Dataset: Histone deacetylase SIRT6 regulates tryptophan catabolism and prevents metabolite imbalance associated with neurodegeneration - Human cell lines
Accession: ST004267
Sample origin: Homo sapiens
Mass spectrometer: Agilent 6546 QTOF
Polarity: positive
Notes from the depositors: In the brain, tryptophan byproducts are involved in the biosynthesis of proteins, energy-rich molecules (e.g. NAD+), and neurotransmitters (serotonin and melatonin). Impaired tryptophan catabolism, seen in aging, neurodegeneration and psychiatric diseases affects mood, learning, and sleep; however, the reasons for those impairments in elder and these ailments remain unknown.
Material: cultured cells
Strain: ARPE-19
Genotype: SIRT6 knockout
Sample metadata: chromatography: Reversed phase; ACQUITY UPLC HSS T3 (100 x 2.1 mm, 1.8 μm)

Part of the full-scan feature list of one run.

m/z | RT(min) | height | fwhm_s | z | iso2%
170.042 | 2.50 | 4.1e4 | 64 | - | -
283.069 | 2.50 | 3.4e4 | 51 | - | -
345.015 | 2.50 | 3.2e4 | 5 | - | -
103.039 | 2.50 | 3.0e4 | 26 | - | -
153.040 | 2.50 | 2.5e4 | 5 | - | -
373.005 | 2.50 | 2.4e4 | 5 | - | -
363.040 | 2.50 | 2.1e4 | 5 | - | -
245.137 | 2.50 | 2.0e4 | 6 | - | -
311.030 | 2.50 | 1.8e4 | 5 | - | -
277.175 | 2.52 | 8.8e4 | 5 | - | -
184.037 | 2.52 | 5.6e4 | 4 | - | -
176.055 | 2.52 | 4.7e4 | 26 | - | -
101.003 | 2.52 | 3.5e4 | 30 | - | -
163.060 | 2.52 | 3.2e4 | 9 | - | -
192.024 | 2.52 | 2.8e4 | 54 | - | -
354.127 | 2.52 | 2.5e4 | 4 | - | -
85.028 | 2.52 | 2.1e4 | 15 | - | -
127.050 | 2.52 | 1.9e4 | 5 | - | -
86.060 | 2.54 | 7.3e4 | 5 | - | -
245.149 | 2.54 | 4.4e4 | 8 | - | -
98.919 | 2.54 | 4.0e4 | 41 | - | -
128.071 | 2.54 | 3.9e4 | 6 | - | -
225.121 | 2.54 | 2.9e4 | 8 | - | -
322.106 | 2.54 | 2.6e4 | 5 | - | -
298.114 | 2.54 | 2.4e4 | 5 | - | -
263.026 | 2.54 | 1.9e4 | 49 | - | -
162.058 | 2.56 | 9.1e4 | 5 | - | -
240.120 | 2.56 | 7.9e4 | 5 | - | -
332.561 | 2.56 | 3.2e4 | 25 | - | -
149.064 | 2.56 | 2.2e4 | 68 | - | -
548.089 | 2.56 | 2.1e4 | 14 | 2 | -
376.171 | 2.56 | 2.0e4 | 8 | - | -
228.977 | 2.58 | 1.4e5 | 6 | - | -
220.063 | 2.58 | 9.7e4 | 6 | - | -
149.020 | 2.58 | 9.6e4 | 6 | - | -
308.918 | 2.58 | 8.1e4 | 6 | - | -
266.933 | 2.58 | 7.0e4 | 6 | - | -
127.038 | 2.58 | 5.4e4 | 11 | - | -
157.083 | 2.58 | 4.4e4 | 5 | - | -
310.915 | 2.58 | 3.0e4 | 5 | - | -
366.876 | 2.58 | 2.9e4 | 5 | - | -
190.107 | 2.58 | 2.3e4 | 5 | - | -
368.873 | 2.58 | 2.2e4 | 5 | - | -
262.808 | 2.58 | 2.1e4 | 8 | - | -
87.044 | 2.58 | 1.9e4 | 6 | - | -
459.171 | 2.60 | 1.3e5 | 6 | 1 | -
503.135 | 2.60 | 7.9e4 | 6 | - | -
180.101 | 2.60 | 6.8e4 | 6 | - | -
143.068 | 2.60 | 6.7e4 | 6 | - | -
280.129 | 2.60 | 4.7e4 | 5 | - | -
206.995 | 2.60 | 3.2e4 | 5 | - | -
525.117 | 2.60 | 2.5e4 | 5 | - | -
470.138 | 2.60 | 1.8e4 | 5 | - | -
372.083 | 2.62 | 8.7e4 | 6 | 1 | -
148.004 | 2.62 | 6.1e4 | 70 | - | -
472.239 | 2.62 | 5.8e4 | 8 | 1 | -
204.133 | 2.62 | 3.7e4 | 14 | - | -
394.065 | 2.62 | 2.9e4 | 5 | - | -
129.066 | 2.62 | 2.5e4 | 8 | - | -
150.022 | 2.62 | 2.0e4 | 8 | - | -
202.119 | 2.62 | 1.9e4 | 5 | - | -
454.181 | 2.64 | 5.8e4 | 6 | 1 | -
211.105 | 2.64 | 4.2e4 | 6 | - | -
382.121 | 2.64 | 2.9e4 | 8 | - | -
203.082 | 2.66 | 5.3e4 | 6 | - | -
184.058 | 2.66 | 4.9e4 | 6 | - | -
243.074 | 2.66 | 3.9e4 | 6 | - | -
233.099 | 2.66 | 3.1e4 | 8 | - | -
162.076 | 2.66 | 2.6e4 | 5 | - | -
218.982 | 2.68 | 1.1e5 | 5 | - | -
198.052 | 2.68 | 1.1e5 | 5 | - | -
138.906 | 2.68 | 1.0e5 | 40 | - | -
312.120 | 2.68 | 8.5e4 | 5 | - | -
294.154 | 2.68 | 7.0e4 | 6 | - | -
383.026 | 2.68 | 6.4e4 | 5 | - | -
181.026 | 2.68 | 6.2e4 | 5 | - | -
451.093 | 2.68 | 5.7e4 | 6 | - | -
196.865 | 2.68 | 4.1e4 | 36 | - | -
348.081 | 2.68 | 3.2e4 | 5 | - | -
296.089 | 2.68 | 3.0e4 | 5 | - | -
385.087 | 2.68 | 2.9e4 | 5 | - | -
316.136 | 2.68 | 2.5e4 | 5 | - | -
241.058 | 2.68 | 2.0e4 | 5 | - | -
176.128 | 2.68 | 2.0e4 | 5 | - | -
233.113 | 2.68 | 2.0e4 | 6 | - | -
265.111 | 2.68 | 1.9e4 | 53 | - | -
312.095 | 2.68 | 1.9e4 | 6 | - | -
104.107 | 2.70 | 1.1e5 | 69 | - | -
282.119 | 2.70 | 9.1e4 | 5 | - | -
201.073 | 2.70 | 8.6e4 | 5 | - | -
96.922 | 2.70 | 8.1e4 | 51 | - | -
140.903 | 2.70 | 7.1e4 | 40 | - | -
296.121 | 2.70 | 6.3e4 | 6 | - | -
166.047 | 2.70 | 5.6e4 | 6 | - | -
198.862 | 2.70 | 4.2e4 | 39 | - | -
269.113 | 2.70 | 3.5e4 | 6 | - | -
212.091 | 2.70 | 2.6e4 | 6 | - | -
247.101 | 2.70 | 2.3e4 | 5 | - | -
307.260 | 2.70 | 2.3e4 | 70 | 1 | -
148.935 | 2.70 | 2.2e4 | 41 | - | -
